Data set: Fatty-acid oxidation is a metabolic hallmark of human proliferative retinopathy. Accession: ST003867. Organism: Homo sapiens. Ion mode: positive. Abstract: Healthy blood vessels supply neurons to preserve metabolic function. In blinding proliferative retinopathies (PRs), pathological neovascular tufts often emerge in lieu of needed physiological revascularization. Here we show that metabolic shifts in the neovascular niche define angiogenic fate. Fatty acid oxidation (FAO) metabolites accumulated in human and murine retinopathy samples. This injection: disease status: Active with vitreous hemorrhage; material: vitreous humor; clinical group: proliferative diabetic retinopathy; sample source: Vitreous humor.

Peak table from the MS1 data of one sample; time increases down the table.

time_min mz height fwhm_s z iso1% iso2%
2.46 615.245 1.4e5 4 - - -
2.46 436.187 1.2e5 4 - - -
2.47 165.127 4.8e5 4 - - -
2.47 466.410 3.6e5 4 1 23 -
2.47 289.249 3.3e5 3 - - -
2.47 153.055 2.3e5 4 - - -
2.47 116.107 1.5e5 6 - - -
2.47 453.398 1.4e5 5 - - -
2.47 296.149 1.1e5 5 - - -
2.47 183.138 7.7e5 4 1 12 -
2.47 169.122 2.9e5 8 - - -
2.47 85.065 2.4e5 8 - - -
2.47 149.117 1.7e5 5 - - -
2.47 182.962 1.3e5 17 - - -
2.47 200.972 1.1e5 16 - - -
2.48 199.046 1.7e6 4 1 6 -
2.48 206.066 6.5e5 4 - - -
2.48 186.149 5.8e5 6 1 11 -
2.48 218.154 5.8e5 3 - - -
2.48 230.175 4.7e5 3 1 20 -
2.48 229.141 4.1e5 5 - - -
2.48 229.082 2.6e5 4 - - -
2.48 189.148 2.3e5 6 - - -
2.48 146.045 1.8e5 4 - - -
2.48 174.040 1.7e5 16 - - -
2.49 117.091 6.9e5 11 - - -
2.49 333.144 6.7e5 8 1 16 -
2.49 452.395 4.0e5 7 - - -
2.49 224.186 2.9e5 5 - - -
2.49 139.042 2.1e5 5 - - -
2.49 252.217 1.7e5 4 - - -
2.49 279.093 1.2e5 3 - - -
2.50 438.379 9.4e5 8 1 25 -
2.50 265.201 1.6e5 7 - - -
2.50 203.091 1.5e5 8 - - -
2.51 174.051 9.4e5 8 1 7 -
2.51 124.076 4.5e5 4 - - -
2.51 217.057 3.9e5 7 - - -
2.51 244.227 1.7e5 4 - - -
2.51 242.102 1.6e5 9 - - -
2.51 175.133 1.4e5 6 - - -
2.52 198.149 1.6e6 5 1 10 -
2.52 274.078 2.1e5 7 - - -
2.52 421.352 1.8e5 7 - - -
2.53 216.159 3.0e5 5 - - -
2.54 152.071 4.3e5 10 1 10 -
2.54 228.087 1.2e6 14 1 10 -
2.54 85.076 3.9e5 5 - - -
2.54 356.127 2.6e5 10 - - -
2.54 242.175 2.5e5 6 - - -
2.54 192.050 1.8e5 16 - - -
2.55 424.363 1.2e6 8 1 24 -
2.55 210.076 6.0e5 15 - - -
2.55 407.337 2.3e5 8 1 26 -
2.55 366.067 2.3e5 12 - - -
2.55 384.077 1.8e5 8 - - -
2.55 437.374 1.7e5 7 - - -
2.55 227.212 1.5e5 6 - - -
2.56 123.080 4.0e5 2 - - -
2.56 102.091 3.4e5 8 - - -
2.56 204.138 1.1e5 5 - - -
2.58 212.092 3.4e5 15 - - -
2.60 184.047 1.5e6 9 - - -
2.60 130.025 3.9e5 10 - - -
2.60 173.117 2.4e5 9 - - -
2.60 167.020 1.9e5 26 - - -
2.60 163.042 1.6e5 9 - - -
2.60 184.133 3.0e5 8 - - -
2.60 147.051 2.9e5 10 - - -
2.62 135.102 4.2e5 17 - - -
2.62 181.053 3.6e5 9 - - -
2.63 104.045 2.0e5 10 - - -
2.63 502.374 1.8e5 10 - - -
2.64 85.076 5.7e5 3 - - -
2.64 82.053 4.0e5 6 - - -
2.64 110.071 1.2e5 5 - - -
2.66 361.139 1.1e6 18 - - -
2.66 114.030 1.8e5 12 - - -
2.66 465.190 1.7e5 13 - - -
2.66 507.161 1.7e5 16 - - -
2.66 170.096 1.4e5 141 - - -
2.66 162.055 1.1e5 10 - - -
2.67 196.060 6.9e5 13 1 9 -
2.67 153.127 1.9e5 12 - - -
2.67 168.066 1.9e5 22 - - -
2.67 163.148 1.3e5 8 - - -
2.67 475.135 1.3e5 17 - - -
2.68 302.102 1.5e6 15 1 16 -
2.68 288.253 2.6e5 7 1 22 -
2.69 184.047 1.4e6 49 1 6 -
2.69 216.196 1.3e6 7 1 13 -
2.69 121.028 1.1e6 14 1 7 -
2.69 181.159 2.0e5 8 - - -
2.69 362.143 2.0e5 17 - - -
2.70 245.174 1.6e5 10 - - -
2.70 135.044 1.2e5 14 - - -
2.71 319.129 6.5e5 21 1 21 -
2.71 266.102 2.9e5 19 - - -
2.71 158.118 2.1e5 40 - - -
2.72 170.118 1.8e6 11 1 10 4
2.72 463.233 1.7e5 9 1 29 -
2.72 526.265 1.4e5 10 - - -
2.73 135.080 5.7e5 15 - - -
2.73 188.128 2.5e5 10 - - -
2.73 124.112 1.5e5 11 - - -
2.73 206.102 1.2e5 21 - - -
2.74 273.169 6.6e5 9 - - -
2.74 199.168 1.8e5 12 - - -
2.74 152.107 1.6e5 12 - - -
2.74 199.060 1.7e5 15 - - -
2.74 197.081 1.2e5 38 - - -
2.75 142.123 3.8e5 14 - - -
2.75 189.076 3.4e5 22 - - -
2.75 471.380 2.8e5 8 - - -
2.75 165.076 1.9e5 14 - - -
2.75 242.126 1.8e5 10 - - -
2.76 124.076 2.4e5 10 - - -
2.77 299.149 1.5e5 15 - - -
2.78 129.055 3.7e5 19 - - -
2.78 149.027 1.8e5 9 - - -
2.79 251.185 4.1e5 15 - - -
2.80 493.146 1.2e5 19 - - -
2.80 363.119 1.2e5 30 - - -
2.82 142.025 4.3e5 88 - - -
2.82 198.076 3.4e5 32 - - -
2.82 123.080 2.5e5 3 - - -
2.82 125.071 2.4e5 11 - - -
2.82 341.998 1.7e5 3 - - -
2.82 215.125 1.7e5 8 - - -
2.82 214.084 1.1e5 42 - - -
2.83 171.065 1.2e5 29 - - -
2.83 157.084 1.1e5 10 - - -
2.84 197.988 3.8e5 31 - - -
2.84 496.421 3.1e5 15 1 28 -
2.84 156.102 1.7e5 15 - - -
2.84 228.983 1.1e5 30 - - -
2.85 193.143 9.5e5 14 1 8 -
2.85 127.039 6.6e5 17 - - -
2.85 510.437 2.4e5 12 - - -
2.85 214.085 1.1e5 34 - - -
2.86 482.405 6.7e5 16 1 27 -
2.88 282.082 4.8e5 16 1 10 -
2.88 359.160 3.1e5 9 1 22 -
2.90 123.080 2.0e5 9 - - -
2.91 195.088 1.3e6 3 - - -
2.93 468.390 8.8e5 16 1 27 -
2.93 370.107 5.2e5 17 1 17 -
2.93 301.004 3.2e5 31 - - -
2.93 153.102 3.1e5 11 - - -
2.94 127.050 1.3e6 21 - - -
2.94 152.005 2.4e5 28 - - -
2.94 153.003 1.7e5 23 - - -
2.97 234.097 2.2e5 15 - - -
2.99 120.011 5.4e5 26 - - -
3.00 295.048 4.3e5 30 - - -
3.00 200.988 3.2e5 30 - - -
3.00 259.093 2.7e5 20 - - -
3.00 124.043 1.3e5 14 - - -
3.02 85.076 3.3e5 3 - - -
3.02 143.034 1.7e5 13 - - -
3.03 173.044 2.0e5 13 - - -
3.04 217.057 1.6e5 17 - - -
3.05 181.053 4.3e5 16 - - -
3.05 191.055 2.1e5 13 - - -
3.05 546.400 1.6e5 17 - - -
3.06 124.087 1.7e6 49 - - -
3.06 277.118 3.4e5 19 - - -
3.06 199.063 2.1e5 16 - - -
3.07 174.051 2.9e5 17 - - -
3.07 197.128 2.1e5 15 - - -
3.08 192.032 4.0e5 28 - - -
3.08 246.097 1.3e5 27 - - -
3.08 200.092 4.1e5 25 - - -
3.08 123.080 1.5e5 12 - - -
3.11 344.134 1.5e5 21 - - -
3.15 202.107 4.3e5 12 1 10 -
3.15 211.144 7.7e5 17 1 12 -
3.16 156.065 2.5e5 17 - - -
3.16 184.097 2.0e5 14 - - -
3.16 172.097 1.6e5 22 - - -
3.16 128.071 1.6e5 24 - - -
3.16 90.055 1.1e5 8 - - -
3.17 528.234 1.8e5 21 - - -
3.17 166.053 1.3e5 20 - - -
3.17 186.076 1.2e5 46 - - -
3.18 85.076 1.7e5 3 - - -
3.18 165.112 1.3e5 15 - - -
3.19 132.102 1.2e5 23 - - -
3.20 259.189 6.7e5 13 1 11 -
3.21 426.321 1.2e5 19 - - -
3.22 245.077 1.1e6 19 1 10 -
3.24 133.050 3.0e5 20 - - -
3.24 332.134 2.2e5 21 1 18 -
3.24 114.032 1.2e5 18 - - -
3.27 130.050 3.1e5 18 - - -
3.27 318.136 1.5e5 15 - - -
3.27 373.274 1.3e5 19 - - -
3.27 355.263 1.2e5 19 - - -
3.28 194.048 4.6e5 16 1 8 -
3.28 88.039 1.5e5 18 - - -
3.28 194.102 1.3e5 16 - - -
3.28 216.147 1.2e5 16 - - -
3.29 299.269 1.5e5 20 1 22 -
3.29 114.055 1.5e5 18 - - -
3.29 348.127 2.3e5 23 - - -
3.29 174.136 2.1e5 18 - - -
3.31 81.045 1.6e5 2 - - -
3.31 343.094 1.1e5 8 - - -
3.33 182.075 2.8e5 13 - - -
3.33 224.092 1.4e5 18 - - -
3.38 347.124 1.3e6 25 - - -
3.38 152.065 2.0e5 117 - - -
3.38 399.022 1.4e5 24 - - -
3.39 554.463 1.7e5 23 - - -
3.39 321.044 1.1e5 17 - - -
3.42 186.981 1.7e5 45 - - -
3.43 184.986 4.6e5 54 - - -
3.43 170.081 3.6e5 16 - - -
3.43 182.081 1.3e5 23 - - -
3.43 540.447 3.1e5 20 1 30 -
3.43 123.080 1.2e5 4 - - -
3.44 212.165 5.7e5 19 1 13 -
3.44 152.071 3.4e5 18 1 14 -
3.46 150.068 6.1e5 120 - - -
3.46 370.078 3.8e5 13 - - -
3.46 118.086 3.7e5 18 - - -
3.46 99.512 1.2e5 30 - - -
3.46 607.125 1.1e5 18 1 39 -
3.46 244.104 1.1e5 14 - - -
3.47 526.432 5.1e5 21 - - -
3.47 231.067 5.0e5 14 1 10 -
3.47 238.107 4.6e5 15 - - -
3.47 167.056 4.0e5 15 - - -
3.47 166.086 1.5e5 19 - - -
3.47 203.072 1.5e5 11 - - -
3.48 111.020 4.5e5 42 - - -
3.48 272.060 3.9e5 16 - - -
3.48 159.046 3.6e5 13 - - -
3.48 369.082 1.8e5 15 - - -
3.48 364.122 1.3e5 12 - - -
3.48 333.076 1.2e5 26 - - -
3.49 265.108 9.2e5 14 1 9 -
3.49 249.078 4.2e5 12 - - -
3.49 527.435 1.5e5 20 - - -
3.49 230.071 1.1e5 15 - - -
3.50 208.064 3.1e5 14 - - -
3.51 247.093 1.7e6 4 - - -
3.52 192.102 1.9e5 14 - - -
3.53 512.416 7.1e5 19 1 29 -
3.53 139.988 2.3e5 53 - - -
3.53 112.018 1.8e5 46 - - -
3.54 144.066 3.1e5 14 - - -
3.54 140.996 1.4e5 47 - - -
3.54 214.085 1.2e5 13 - - -
3.55 208.097 1.3e5 16 - - -
3.56 146.081 6.8e5 15 - - -
3.56 86.060 1.7e6 16 - - -
3.56 72.081 1.7e5 22 - - -
3.56 280.120 1.3e5 41 - - -
3.57 228.196 1.5e6 15 - - -
3.59 254.102 3.0e5 17 - - -
3.59 237.023 1.8e5 16 - - -
3.61 74.060 1.0e6 13 - - -
3.62 159.051 1.2e6 18 - - -
3.63 114.055 5.0e5 14 - - -
3.63 197.067 1.3e5 21 - - -
3.64 345.110 6.6e5 16 1 17 -
3.64 157.061 2.8e5 16 - - -
3.64 183.113 1.4e5 13 - - -
3.65 116.045 8.7e5 18 - - -
3.65 133.049 5.9e5 18 1 7 -
3.65 156.077 2.1e5 17 - - -
3.65 217.988 1.5e5 20 - - -
3.65 159.065 1.1e5 12 - - -
3.66 245.983 2.6e5 19 - - -
3.66 251.077 1.2e5 15 - - -
3.67 229.082 6.7e5 17 - - -
3.67 351.066 1.6e5 16 - - -
3.67 344.114 1.6e5 16 - - -
3.67 181.061 1.4e5 18 - - -
3.68 654.146 3.0e5 5 - - -
3.68 666.133 2.0e5 6 - - -
3.68 590.426 1.7e5 15 - - -
3.68 210.112 1.2e5 12 - - -
3.69 141.102 5.4e5 13 - - -
3.69 632.172 1.4e5 5 1 43 -
3.70 669.180 1.3e6 5 1 36 28
3.70 614.182 5.5e5 5 1 38 -
3.70 211.071 3.7e5 17 - - -
3.70 697.211 1.8e5 6 1 40 26
3.70 323.150 1.5e5 14 - - -
3.70 667.140 1.5e5 6 1 44 31
3.70 649.150 1.4e5 5 - - -
3.70 197.128 3.6e5 13 1 11 -
3.70 137.046 2.1e5 15 - - -
3.70 208.099 1.8e5 11 - - -
3.71 324.146 5.1e5 15 - - -
3.71 248.096 2.7e5 17 1 15 -
3.72 536.166 1.7e5 139 - - -
3.76 336.063 2.1e5 14 - - -
3.77 167.056 3.0e5 12 - - -
3.79 129.066 4.0e5 12 - - -
3.79 147.076 1.4e5 12 - - -
3.80 273.076 3.5e5 19 1 19 -
3.80 206.102 1.8e5 14 - - -
3.80 449.108 1.4e5 21 1 32 -
3.81 598.489 2.2e5 13 1 44 -
3.81 302.123 1.8e5 17 - - -
3.82 116.071 2.5e5 15 - - -
3.83 585.477 1.1e5 12 - - -
3.84 170.081 1.3e6 10 1 7 -
3.84 153.041 6.9e5 13 1 5 -
3.86 140.071 1.2e5 10 - - -
3.87 296.115 1.0e6 9 1 8 -
3.87 169.097 2.8e5 10 1 11 -
3.87 198.062 2.8e5 15 - - -
3.87 295.118 2.8e5 9 - - -
3.87 200.988 2.4e5 29 - - -
3.88 90.055 7.6e5 10 - - -
3.88 132.065 3.3e5 10 - - -
3.88 262.092 1.6e5 17 - - -
3.89 183.051 6.0e5 15 - - -
3.89 302.071 5.6e5 10 1 7 -
3.89 97.028 4.1e5 12 - - -
3.89 584.473 3.5e5 14 - - -
3.89 197.988 3.1e5 32 - - -
3.89 301.075 1.5e5 11 - - -
3.89 249.023 1.3e5 10 - - -
3.90 162.076 2.7e5 13 - - -
3.90 224.067 1.4e5 11 - - -
3.91 241.093 5.0e5 11 - - -
3.91 570.458 4.9e5 14 1 37 -
3.91 557.445 2.1e5 12 - - -
3.92 347.124 1.5e5 16 - - -
3.95 206.139 1.7e6 10 1 9 -
3.95 199.108 4.5e5 12 - - -
3.95 199.083 3.2e5 14 - - -
3.95 171.088 2.8e5 14 - - -
3.95 126.055 1.5e5 19 - - -
3.96 130.086 3.4e5 12 - - -
3.97 556.442 6.7e5 13 - - -
3.98 168.123 2.5e5 12 - - -
3.98 634.453 2.0e5 10 - - -
4.01 133.086 3.2e5 12 - - -
4.02 89.060 9.1e5 12 - - -
4.02 213.098 7.9e5 14 - - -
4.02 185.128 1.3e5 9 - - -
4.03 173.078 2.7e5 12 - - -
4.03 185.103 2.4e5 15 - - -
4.04 151.168 7.7e5 9 1 7 -
4.04 288.950 1.2e5 24 - - -
4.05 146.063 5.6e5 8 - - -
4.05 202.071 1.2e5 17 - - -
4.06 147.065 1.4e5 18 - - -
4.06 258.054 1.2e5 9 - - -
4.07 341.997 3.0e5 28 1 19 -
4.07 111.044 2.2e5 20 - - -
4.07 250.093 1.8e5 9 - - -
4.07 129.055 1.7e5 21 - - -
4.07 83.049 1.1e5 20 - - -
4.10 245.082 2.0e5 14 - - -
4.10 343.094 1.5e5 10 - - -
4.11 349.050 1.9e5 13 - - -
4.11 642.515 2.2e5 10 1 47 -
4.12 245.070 1.8e5 7 - - -
4.12 223.071 1.5e5 13 - - -
4.14 139.050 1.7e6 8 1 6 -
4.14 86.060 8.1e5 10 1 6 -
4.16 115.050 4.8e5 9 - - -
4.16 147.076 3.5e5 9 - - -
4.17 213.052 6.2e5 12 1 7 -
4.17 133.061 2.8e5 9 - - -
4.17 209.050 1.7e5 10 - - -
4.18 628.499 3.8e5 11 1 37 -
4.18 214.180 3.9e5 10 1 13 -
4.18 285.047 1.3e5 14 - - -
4.18 214.084 1.3e5 8 - - -
4.19 118.086 4.0e5 11 - - -
4.19 80.948 2.0e5 24 - - -
4.19 446.054 1.6e5 26 - - -
4.19 336.053 1.6e5 31 - - -
4.19 444.057 1.6e5 27 - - -
4.21 191.045 1.5e6 14 1 9 -
4.21 167.045 4.1e5 13 - - -
4.21 614.484 3.7e5 11 1 37 -
4.21 379.066 2.6e5 9 1 20 -
4.22 227.212 1.1e6 13 1 14 -
4.22 125.035 8.1e5 13 - - -
4.22 414.300 5.3e5 9 1 30 -
4.22 259.092 2.8e5 12 - - -
4.22 141.066 1.5e5 14 - - -
4.22 162.055 1.3e5 21 - - -
4.22 181.061 1.1e5 14 - - -
4.23 210.053 1.5e5 13 - - -
4.24 144.065 1.8e6 12 - - -
4.24 227.066 8.9e5 13 - - -
4.24 600.468 5.5e5 8 1 33 -
4.24 338.050 2.8e5 48 - - -
4.24 432.311 2.5e5 8 1 25 -
4.24 246.074 2.2e5 13 - - -
